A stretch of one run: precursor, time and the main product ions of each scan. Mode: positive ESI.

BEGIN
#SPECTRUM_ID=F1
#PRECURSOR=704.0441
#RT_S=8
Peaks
319.9133=4
331.9810=5
339.9415=5
448.8301=4
466.7384=4
480.8701=4
488.8792=4
538.9620=4
554.7543=4
602.0199=11
644.0118=100
645.0110=18
685.9717=7
END

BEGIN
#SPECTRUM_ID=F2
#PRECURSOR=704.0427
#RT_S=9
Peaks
195.1143=5
260.9635=4
330.7634=4
605.5079=5
644.0109=100
644.1500=4
645.0109=15
646.0202=4
END

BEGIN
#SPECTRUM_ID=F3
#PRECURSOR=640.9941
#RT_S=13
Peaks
164.9208=26
191.0751=100
220.9326=19
232.9068=33
237.0800=25
269.2306=15
288.9179=30
300.8905=27
302.0558=14
305.0615=16
327.0493=16
349.0408=19
359.1677=15
359.2114=17
368.1241=14
376.8841=15
383.0119=15
388.9779=14
441.1306=14
507.0023=16
582.0726=16
622.1865=14
END

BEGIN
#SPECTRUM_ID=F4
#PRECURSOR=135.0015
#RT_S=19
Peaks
87.0226=3
92.0207=8
109.0486=6
119.0109=8
119.0337=100
120.0409=4
END

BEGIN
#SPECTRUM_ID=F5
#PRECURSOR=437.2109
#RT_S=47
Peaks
86.0960=6
110.0704=52
136.0743=24
156.0754=100
157.0767=5
169.0580=3
203.1014=38
207.1100=8
247.1521=3
269.1620=5
391.2062=5
437.2119=32
END

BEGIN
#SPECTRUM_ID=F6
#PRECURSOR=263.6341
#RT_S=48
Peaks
83.0620=8
84.0434=12
86.0985=5
93.0425=5
95.0590=4
98.0598=4
102.0538=4
110.0706=100
111.0754=8
129.1016=6
136.0735=6
138.0646=6
143.1185=5
147.1078=4
150.0518=4
178.1320=5
181.1067=7
209.1021=7
210.1026=5
227.1127=18
228.1130=6
234.1224=4
END

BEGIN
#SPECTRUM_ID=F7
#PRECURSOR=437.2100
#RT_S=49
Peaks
86.0950=8
93.0436=5
102.0523=3
110.0699=69
111.0737=5
116.0703=4
136.0746=38
141.1011=4
156.0757=100
157.0776=7
169.0560=4
203.1013=66
204.1060=7
207.1130=13
213.1226=4
215.1367=3
229.1536=3
247.1555=4
251.1499=4
391.2048=8
419.2129=5
437.2092=34
END

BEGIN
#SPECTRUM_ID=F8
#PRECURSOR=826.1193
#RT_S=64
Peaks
188.0698=37
189.0730=3
205.0970=9
622.0294=100
623.0328=14
END

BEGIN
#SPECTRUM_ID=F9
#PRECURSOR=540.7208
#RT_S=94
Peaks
84.0435=11
130.0475=15
141.0998=7
147.0768=19
156.1047=8
171.0752=19
198.0853=9
199.0686=12
201.1239=100
202.1180=7
203.1065=9
213.0909=8
244.1293=10
245.0807=17
245.1128=8
256.0934=8
262.1005=16
282.1118=8
300.1131=9
342.1644=19
373.1280=8
484.1999=7
END

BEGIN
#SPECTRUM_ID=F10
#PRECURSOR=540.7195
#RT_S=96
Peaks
102.0544=33
120.0770=15
130.0471=32
147.0750=14
156.0998=24
157.1076=12
183.1115=11
185.0564=16
199.0717=30
201.1222=100
202.1253=24
227.0678=17
229.1142=35
231.0934=22
235.0927=11
245.1091=27
262.1051=23
282.1011=14
319.1287=11
340.1129=13
342.1652=26
526.1763=12
END

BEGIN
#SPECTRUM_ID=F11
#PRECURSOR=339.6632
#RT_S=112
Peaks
84.0847=5
87.1014=4
98.0600=5
110.0706=7
130.0494=8
134.0702=8
165.0871=6
180.0776=6
189.0726=8
190.0595=32
193.0717=9
217.0708=16
218.0556=9
235.0819=100
236.0830=10
244.1273=8
276.1122=10
294.1187=10
304.1013=38
305.1047=6
322.1137=37
323.1114=5
END

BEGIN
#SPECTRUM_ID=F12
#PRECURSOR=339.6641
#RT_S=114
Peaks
84.0439=14
86.0989=9
102.0523=7
110.0717=15
129.0973=10
130.0561=8
147.0732=8
155.0959=7
180.0742=13
189.0772=20
190.0608=28
191.0665=8
193.0666=16
217.0730=13
218.0548=14
235.0805=100
236.0875=12
259.0817=11
294.1193=11
304.0976=43
305.1082=17
322.1102=20
END

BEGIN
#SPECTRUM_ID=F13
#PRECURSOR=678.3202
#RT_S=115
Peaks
147.0743=13
185.0934=11
227.1009=19
235.0838=36
244.1290=100
245.0817=8
245.1279=16
259.0919=8
283.1064=8
304.1031=52
322.1121=76
332.1405=23
357.2111=11
389.1977=12
407.2023=41
408.2097=8
417.1909=53
418.1946=9
435.1977=49
436.2092=23
637.2630=8
678.3217=53
END

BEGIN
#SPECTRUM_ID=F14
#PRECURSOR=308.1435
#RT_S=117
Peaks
84.0832=9
111.0869=8
129.1009=100
130.0427=10
130.1008=10
139.0848=15
157.0612=5
163.0857=7
177.1013=13
181.1017=9
195.1129=14
199.1087=13
205.0981=31
209.0917=12
222.1220=33
223.1051=13
240.1316=51
251.1031=7
254.1436=6
268.1270=14
269.1320=10
286.1351=13
END

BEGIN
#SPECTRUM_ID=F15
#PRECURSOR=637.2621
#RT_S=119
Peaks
98.0683=4
231.1653=4
233.1308=6
244.1139=5
261.1278=5
262.1142=6
276.1390=4
278.0916=6
278.1513=4
285.0973=5
301.1589=6
339.9416=4
342.1644=6
358.1369=7
363.1887=4
369.1693=5
373.1455=8
392.1670=6
506.2218=35
534.1285=4
630.2607=4
637.2668=100
END

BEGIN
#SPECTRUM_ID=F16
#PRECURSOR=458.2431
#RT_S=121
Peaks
86.0923=10
129.0992=35
131.1155=17
181.1325=8
203.1019=100
204.1106=13
205.1024=14
212.1400=10
225.1266=15
227.0656=16
230.1207=8
239.1490=16
240.1331=10
241.1354=8
245.1087=8
266.1502=8
284.1588=9
294.1812=9
355.1549=8
369.1724=8
373.1792=9
444.2462=10
END

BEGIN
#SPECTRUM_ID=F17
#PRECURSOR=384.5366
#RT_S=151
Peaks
101.0695=11
110.0708=100
155.0913=56
166.0596=9
181.0997=10
183.1478=12
207.1242=26
208.1084=12
209.0917=9
217.1180=25
221.1035=11
235.1179=37
237.1233=12
248.1137=14
249.0964=32
259.1355=45
266.1243=83
267.1316=12
296.1589=8
315.1512=17
345.1629=13
363.1761=31
END

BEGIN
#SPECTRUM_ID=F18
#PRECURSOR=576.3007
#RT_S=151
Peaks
110.0706=13
155.0923=14
195.1132=8
217.1188=81
218.1211=10
235.1189=31
236.1214=9
245.1266=8
249.0991=7
259.1342=13
266.1236=43
314.1703=100
315.1699=19
331.1603=9
363.1778=44
364.1793=7
391.1734=8
419.7181=12
420.2174=8
428.2141=24
500.2367=11
573.3129=15
END

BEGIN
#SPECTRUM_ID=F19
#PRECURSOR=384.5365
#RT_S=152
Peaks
101.0701=12
110.0703=100
155.0915=49
181.0970=9
183.1489=11
207.1233=13
208.1065=8
209.0918=7
217.1173=19
219.1064=9
221.1044=7
235.1170=27
237.1255=18
248.1132=9
249.0982=27
252.1438=7
259.1331=32
266.1234=78
267.1255=9
315.1540=11
345.1662=10
363.1756=27
END

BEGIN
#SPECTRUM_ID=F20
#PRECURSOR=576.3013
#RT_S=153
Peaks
110.0708=15
120.0800=7
126.0540=6
155.0914=11
183.1478=7
217.1182=78
218.1232=9
226.1204=8
235.1177=38
245.1252=7
249.0968=11
259.1372=9
266.1234=34
314.1704=100
315.1723=18
331.1600=13
363.1780=37
364.1781=9
419.7211=10
428.2107=18
500.2331=12
573.3162=10
END

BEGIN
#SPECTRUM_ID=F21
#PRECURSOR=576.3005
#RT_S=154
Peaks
110.0713=10
155.0918=24
207.1228=9
217.1188=87
218.1202=12
226.1178=9
235.1183=32
249.0956=9
259.1359=15
266.1250=35
267.1262=7
314.1698=100
315.1685=15
331.1623=15
363.1782=42
364.1799=7
405.7190=10
419.7197=11
428.2128=20
500.2355=15
573.3145=11
576.3011=8
END

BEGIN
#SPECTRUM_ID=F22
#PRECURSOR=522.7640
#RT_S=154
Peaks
129.1020=18
148.0591=16
157.0963=25
185.0947=21
187.1052=25
222.1239=20
227.0648=18
235.0918=33
239.1472=40
240.1380=23
242.1500=21
244.1272=14
258.1465=33
332.1417=100
344.1363=18
356.1859=18
368.1911=15
373.1697=21
445.2500=16
467.3013=14
472.2395=28
484.2065=23
END

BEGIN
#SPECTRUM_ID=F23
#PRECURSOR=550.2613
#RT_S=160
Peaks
110.0682=81
129.1017=14
156.0760=15
165.0636=25
173.1284=15
193.0624=35
203.1007=20
217.1171=15
227.1142=58
234.1064=30
235.0816=33
304.0912=16
322.1142=37
323.1162=14
389.1901=14
415.2002=28
435.1948=14
443.2023=45
461.2239=17
532.2499=100
533.2494=39
550.2534=20
END

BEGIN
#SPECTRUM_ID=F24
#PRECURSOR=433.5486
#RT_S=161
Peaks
101.0695=40
110.0693=41
120.0824=23
155.0890=23
183.1487=22
193.1058=25
204.0814=23
208.1091=30
217.1159=100
221.1014=62
226.1196=24
235.1188=61
266.1263=23
276.1099=42
278.1509=28
285.1013=75
310.1443=33
332.6537=46
363.1751=26
388.1684=58
388.6704=42
413.1590=62
END

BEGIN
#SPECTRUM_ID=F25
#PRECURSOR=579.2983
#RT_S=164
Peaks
110.0713=5
155.0898=6
183.1481=5
195.1115=8
199.1091=5
209.0928=6
217.1162=100
218.1192=14
226.1175=11
231.0972=7
235.1175=11
266.1231=13
314.1667=30
315.1705=12
326.1776=6
337.1482=7
354.1775=11
363.1731=14
364.1808=5
429.2159=5
456.7380=5
469.1999=7
END

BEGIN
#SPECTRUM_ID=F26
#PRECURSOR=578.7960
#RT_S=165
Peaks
110.0695=10
129.1001=6
167.0810=4
195.1106=5
209.0908=11
217.1175=100
218.1214=10
226.1187=13
235.1182=16
244.1288=5
249.0954=5
266.1236=12
314.1700=33
315.1569=5
337.1490=9
354.1782=8
363.1798=12
429.2223=5
457.2481=4
469.2060=8
500.2301=7
578.7980=15
END

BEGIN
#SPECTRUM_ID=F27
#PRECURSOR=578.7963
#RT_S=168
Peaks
110.0710=7
120.0816=5
155.0908=5
209.0941=8
217.1181=100
218.1204=16
226.1190=15
231.0991=7
235.1178=11
244.1289=17
249.0955=5
266.1240=13
314.1720=33
315.1675=10
331.1631=6
337.1566=7
363.1792=15
428.2178=6
469.2001=6
500.2305=5
573.3160=6
576.2854=6
END

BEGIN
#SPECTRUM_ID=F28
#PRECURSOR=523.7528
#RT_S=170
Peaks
110.0701=25
129.0653=6
129.0999=15
133.0593=29
198.1245=9
216.0973=9
217.1174=100
218.1180=12
226.1151=7
227.1113=14
231.0959=11
244.0918=21
244.1301=23
309.1586=6
314.1693=8
327.1631=9
355.1620=7
377.1974=9
394.1550=7
438.2013=6
456.2052=10
490.2851=7
END

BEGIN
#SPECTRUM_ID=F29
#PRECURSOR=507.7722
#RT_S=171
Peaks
166.0864=18
170.0612=16
188.0725=48
197.1284=17
199.0691=16
201.1215=41
217.1182=100
218.1178=16
233.0925=40
235.1043=23
247.1263=22
249.1030=25
261.0911=19
266.1247=21
314.1705=52
315.1669=16
345.1674=24
346.1518=26
363.1794=36
446.2159=22
474.2142=28
477.2594=18
END

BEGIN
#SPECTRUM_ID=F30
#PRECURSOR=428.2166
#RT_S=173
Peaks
110.0697=75
155.0918=31
166.0605=33
197.1274=28
199.1057=19
207.1234=23
217.1165=63
235.1178=43
241.1107=19
252.0811=26
259.1341=16
266.1237=55
269.1054=100
270.1074=17
294.1219=15
302.1467=35
324.6540=38
363.1774=41
380.1691=52
380.6694=20
397.1642=73
398.1677=16
END

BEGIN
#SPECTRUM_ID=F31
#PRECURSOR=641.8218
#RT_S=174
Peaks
110.0706=7
195.1105=5
217.1169=69
235.1172=23
266.1237=9
269.1056=37
296.1597=6
314.1699=100
315.1673=16
345.1674=6
363.1765=16
366.1747=6
380.1694=19
381.1754=6
391.1726=11
397.1646=27
485.2404=10
485.7368=7
533.7681=8
573.3121=9
631.2730=9
641.8156=11
END

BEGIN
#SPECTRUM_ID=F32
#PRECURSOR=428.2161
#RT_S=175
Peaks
101.0695=16
110.0701=84
144.0791=28
155.0918=24
166.0588=30
171.0913=33
183.1483=29
196.0871=16
207.1245=29
217.1177=50
235.1178=37
241.1109=15
252.0777=19
266.1240=52
269.1062=100
302.1451=32
324.6533=24
363.1796=35
380.1704=51
380.6750=20
391.1744=18
397.1654=50
END

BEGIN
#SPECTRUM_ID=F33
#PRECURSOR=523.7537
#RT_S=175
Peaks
110.0694=23
129.0995=18
133.0589=11
199.1061=7
201.1225=13
209.0992=9
216.0942=6
217.1178=100
218.1202=9
226.1167=9
227.1126=30
229.1172=10
231.0975=14
244.0902=14
244.1283=10
245.1137=18
314.1706=9
354.1694=5
358.1604=6
359.1160=6
394.1559=5
436.1881=8
END

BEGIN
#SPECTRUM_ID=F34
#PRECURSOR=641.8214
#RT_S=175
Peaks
110.0691=8
166.0572=9
211.1449=8
212.1044=14
217.1160=73
235.1184=15
244.1253=8
266.1266=8
269.1056=35
314.1693=100
315.1745=17
324.6524=12
327.1661=12
363.1781=16
380.1754=13
380.6766=8
391.1760=8
397.1619=22
428.6919=11
485.2407=9
573.3108=9
641.8265=6
END

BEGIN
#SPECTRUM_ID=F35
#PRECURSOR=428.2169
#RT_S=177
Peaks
110.0693=78
155.0893=31
166.0610=23
183.1466=33
199.1075=29
211.1423=28
217.1192=55
226.1177=23
235.1197=47
241.1126=24
252.0802=41
259.1305=25
266.1233=56
269.1076=100
296.1588=20
302.1473=47
363.1754=35
366.1718=19
380.1747=59
380.6698=28
391.1724=22
397.1662=49
END

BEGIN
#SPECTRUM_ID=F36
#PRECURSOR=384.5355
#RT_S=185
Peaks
101.0692=19
110.0701=100
127.0859=34
138.0663=16
155.0869=45
166.0593=21
181.0959=12
183.1476=16
199.1083=16
207.1221=25
208.1042=23
215.1380=41
217.1170=23
229.1539=12
235.1196=43
237.1220=23
249.0940=35
259.1324=33
266.1225=85
272.1584=14
315.1473=19
363.1773=35
END

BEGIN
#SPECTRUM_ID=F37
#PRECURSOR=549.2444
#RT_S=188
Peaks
101.0704=12
147.0758=23
183.1480=23
195.0759=13
209.0905=7
211.1430=24
213.0849=10
226.0812=12
229.1538=93
230.1573=14
240.0975=14
241.0816=30
243.1081=12
244.0952=14
244.1282=100
258.1082=13
355.1279=11
369.1399=17
372.1501=7
438.1591=8
466.1595=8
483.1848=11
END

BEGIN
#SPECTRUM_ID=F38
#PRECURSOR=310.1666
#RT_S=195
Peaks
84.0749=9
85.0876=6
104.0513=8
120.0798=53
121.0784=8
126.0511=5
129.1012=10
130.0854=13
147.1151=35
152.0640=6
155.0764=6
199.1565=6
217.1320=31
226.1518=16
235.1165=8
244.1633=100
245.1257=12
245.1657=10
282.1209=6
291.0749=5
300.1658=14
301.1699=6
END

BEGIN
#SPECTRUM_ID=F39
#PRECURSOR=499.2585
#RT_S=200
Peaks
110.0719=21
129.1012=9
155.0935=14
181.0961=15
191.0802=18
209.0928=12
217.1174=100
218.1186=10
266.1259=15
302.1588=8
314.1699=48
318.1567=13
346.1505=57
347.1548=11
363.1770=52
364.1794=10
387.1971=7
446.2133=33
447.2171=7
474.2082=83
475.2121=28
476.2158=7
END

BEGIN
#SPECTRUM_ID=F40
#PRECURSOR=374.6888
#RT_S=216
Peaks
84.0454=12
84.0817=16
104.0523=15
129.1035=24
130.0869=20
139.0895=13
147.1129=36
167.0793=100
168.0662=23
168.0863=20
185.0934=54
186.0879=10
197.1236=10
201.1145=10
209.1307=11
212.1189=15
217.1335=42
226.1525=16
227.1620=11
233.0986=25
244.1669=94
245.1363=16
END

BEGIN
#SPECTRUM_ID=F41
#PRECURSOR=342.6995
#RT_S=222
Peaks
86.0960=10
102.0537=5
133.0595=5
152.1026=3
183.1492=6
197.1281=9
211.1405=4
213.0869=22
215.1382=100
216.1422=10
230.1116=12
243.1341=59
244.1349=10
END

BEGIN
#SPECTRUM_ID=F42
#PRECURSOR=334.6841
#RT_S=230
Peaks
86.0967=13
125.0696=16
139.0853=7
141.1015=20
156.1008=48
166.0857=9
167.0807=58
183.1122=9
183.1475=13
184.1076=25
195.0759=22
201.1229=100
202.1251=18
212.1030=39
213.1039=7
229.1537=45
230.1557=7
239.1379=19
263.1398=8
264.1346=7
267.1336=9
309.1438=23
END

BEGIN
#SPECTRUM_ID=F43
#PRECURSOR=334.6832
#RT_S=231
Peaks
86.0950=9
125.0702=20
139.0882=9
141.1002=16
156.1001=35
166.0840=6
167.0802=52
168.0868=7
183.1120=6
183.1486=14
184.1059=25
185.1140=5
195.0764=18
201.1227=100
202.1255=11
212.1029=36
229.1530=48
239.1380=26
263.1358=5
264.1354=12
267.1308=10
309.1444=18
END

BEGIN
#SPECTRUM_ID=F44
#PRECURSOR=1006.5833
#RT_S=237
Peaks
211.1436=13
229.1526=5
324.2277=14
326.2083=5
439.2900=100
440.2938=25
441.2964=3
END

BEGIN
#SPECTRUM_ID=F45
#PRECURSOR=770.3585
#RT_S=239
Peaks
86.0941=5
213.0856=6
229.1560=5
230.1123=100
231.1171=12
244.1272=14
326.2072=4
329.0979=31
329.1766=6
407.2281=4
414.1857=9
442.1829=38
443.1825=5
541.2481=9
542.2507=4
END

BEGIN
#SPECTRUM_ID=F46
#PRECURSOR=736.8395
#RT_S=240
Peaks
152.0785=22
183.1490=27
199.0710=16
211.1425=49
229.1558=14
230.1133=100
244.1302=17
251.1435=20
265.1640=19
275.1533=14
293.1606=66
326.2071=56
377.1812=35
381.1421=18
395.1954=27
399.1561=17
413.2010=17
494.2223=13
503.2976=14
618.3603=55
619.3649=15
702.3782=24
END

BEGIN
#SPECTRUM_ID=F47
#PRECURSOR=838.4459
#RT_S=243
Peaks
155.0805=10
183.1483=11
217.1320=9
230.1140=35
245.1274=11
252.1360=9
337.2234=52
338.2253=9
365.2181=62
366.2220=14
440.2476=5
462.2728=5
512.2906=6
577.2963=8
581.3510=11
594.3255=100
595.3277=32
596.3291=6
609.3411=20
610.3407=8
741.3936=8
838.4486=96
END

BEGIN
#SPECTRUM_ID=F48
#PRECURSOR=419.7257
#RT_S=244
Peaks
120.0794=18
127.0868=18
133.0599=15
155.0805=100
156.0819=9
183.1480=58
213.0861=44
217.1325=69
224.1402=8
230.1122=86
231.1195=8
240.1691=24
245.1271=37
246.1290=7
252.1340=41
257.1284=7
337.2220=50
338.2240=9
342.1812=7
365.2183=12
371.2063=7
399.2036=23
END

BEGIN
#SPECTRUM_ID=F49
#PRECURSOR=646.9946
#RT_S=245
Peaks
120.0794=26
183.1449=23
195.1110=25
211.1464=26
212.1397=15
217.1349=14
226.1172=34
235.1207=17
249.0961=17
266.1219=39
278.1479=27
296.1612=22
331.1591=41
363.1779=41
395.2306=21
419.7224=33
428.2129=100
468.7426=21
500.2383=16
607.8329=16
616.8298=21
628.2926=22
END

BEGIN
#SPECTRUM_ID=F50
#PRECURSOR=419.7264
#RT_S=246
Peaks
120.0796=8
127.0852=13
133.0603=10
138.1260=10
155.0810=100
156.0816=9
183.1482=82
213.0883=33
217.1327=66
218.1311=7
230.1129=89
231.1163=10
240.1672=18
245.1278=28
252.1332=41
257.1242=7
285.1941=10
302.1544=10
337.2242=44
338.2273=12
371.2101=8
399.1994=21
END

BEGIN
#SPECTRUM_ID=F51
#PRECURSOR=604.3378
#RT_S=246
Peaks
130.0485=22
147.0755=50
170.0416=14
173.1268=29
183.1475=18
211.1426=16
226.1173=83
243.1449=14
248.1225=60
308.1962=23
312.1880=12
340.1614=97
341.1632=17
409.2433=19
425.2497=30
453.2453=49
458.2603=17
495.2760=14
522.2597=14
537.3032=15
555.3123=100
556.3159=37
END

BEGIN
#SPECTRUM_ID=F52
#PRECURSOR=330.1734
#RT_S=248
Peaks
84.0466=11
118.0813=9
120.0802=72
132.0786=12
139.0858=19
141.1004=71
142.1056=12
149.0616=9
152.0948=29
169.0964=100
183.0617=11
183.1107=45
199.1137=12
217.1340=63
227.1030=22
229.1173=12
245.1240=41
262.1544=9
270.1612=46
271.1584=13
298.1557=58
316.1731=31
END

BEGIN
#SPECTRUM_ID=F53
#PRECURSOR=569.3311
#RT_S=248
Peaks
115.0841=18
169.1331=32
183.1488=29
197.1310=16
198.1247=17
213.0870=32
215.1376=23
226.1212=50
227.1027=27
229.1570=45
230.1114=79
231.0970=100
243.1309=32
244.1309=18
284.1298=21
328.2203=16
339.1360=14
339.2042=42
458.2484=14
468.2530=54
469.2279=18
553.3438=17
END

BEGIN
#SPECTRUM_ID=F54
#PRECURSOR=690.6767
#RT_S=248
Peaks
120.0796=33
183.1479=13
195.1109=24
226.1193=22
269.1075=33
278.1473=19
296.1570=16
323.1702=26
331.1629=42
363.1798=16
367.2330=15
380.1693=15
395.2301=17
397.1579=19
428.2123=100
429.2122=25
485.2394=17
485.7436=13
533.7668=16
632.8107=16
673.3411=29
673.8455=17
END

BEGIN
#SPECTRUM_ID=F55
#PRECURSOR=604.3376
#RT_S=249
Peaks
126.0533=10
130.0484=33
147.0753=45
173.1276=29
183.1487=22
211.1431=20
226.1177=57
227.1206=12
230.1151=11
248.1233=56
308.1982=19
312.1870=14
340.1613=84
341.1646=16
391.2327=13
409.2462=13
453.2474=38
454.2503=12
458.2585=17
537.3038=19
555.3148=100
556.3203=27
END

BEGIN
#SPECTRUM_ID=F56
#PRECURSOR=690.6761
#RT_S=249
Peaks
120.0794=28
195.1105=24
212.1394=17
217.0794=19
226.1188=38
235.1171=14
269.1087=24
278.1472=17
296.1591=16
323.1722=22
331.1611=35
363.1706=12
367.2380=22
380.1695=24
395.2276=17
397.1633=19
428.2135=100
429.2172=26
471.2458=15
485.2371=16
673.3501=17
682.8519=12
END

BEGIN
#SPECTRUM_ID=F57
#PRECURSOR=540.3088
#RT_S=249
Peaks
86.0954=11
141.1001=18
155.1168=22
171.1134=9
183.1129=19
183.1462=24
187.1426=10
195.1119=12
200.1394=89
211.1429=22
215.1389=100
216.1414=11
228.1330=14
229.1499=17
230.1122=8
308.1969=26
312.1917=15
365.2265=9
391.2350=13
392.2357=8
409.2433=22
537.2964=18
END

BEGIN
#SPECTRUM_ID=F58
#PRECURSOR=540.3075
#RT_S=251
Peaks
110.0666=7
141.1038=11
155.1160=8
183.1129=22
183.1473=15
186.1207=10
200.1388=42
201.1426=10
211.1436=17
215.1387=100
228.1337=10
229.1559=10
230.1129=11
294.1802=9
308.1982=23
312.1849=8
316.1837=10
391.2308=9
409.2502=15
417.7362=8
440.2535=7
537.3060=13
END

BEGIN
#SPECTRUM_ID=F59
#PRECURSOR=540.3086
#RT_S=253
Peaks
141.1006=17
183.1112=10
183.1494=37
200.1384=42
201.1183=11
211.1446=33
213.1554=11
215.1379=100
216.1403=11
229.1527=16
230.1159=11
284.1217=9
308.1855=9
309.1992=14
312.1896=12
340.1576=10
391.2370=14
409.2422=16
410.2528=9
427.2467=13
453.2468=10
537.2969=9
END

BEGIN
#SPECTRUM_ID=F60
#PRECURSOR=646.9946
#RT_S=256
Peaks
110.0709=18
120.0785=26
155.0904=19
195.1160=25
226.1172=51
266.1209=32
278.1489=23
296.1587=27
314.1335=21
323.1710=24
331.1614=56
363.1751=40
395.2240=26
405.7179=20
419.7174=39
428.2121=100
429.2196=27
526.2668=23
573.3195=20
616.8246=22
617.3260=24
628.3008=30
END

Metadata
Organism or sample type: Staphylococcus aureus
Mass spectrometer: impact
Study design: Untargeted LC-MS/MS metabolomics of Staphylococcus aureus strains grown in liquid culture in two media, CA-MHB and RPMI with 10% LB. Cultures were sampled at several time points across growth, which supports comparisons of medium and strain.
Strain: LAC
Method: positive polarity, MS2
Medium: RPMI + 10% LB
Time: 3.5 h
Study: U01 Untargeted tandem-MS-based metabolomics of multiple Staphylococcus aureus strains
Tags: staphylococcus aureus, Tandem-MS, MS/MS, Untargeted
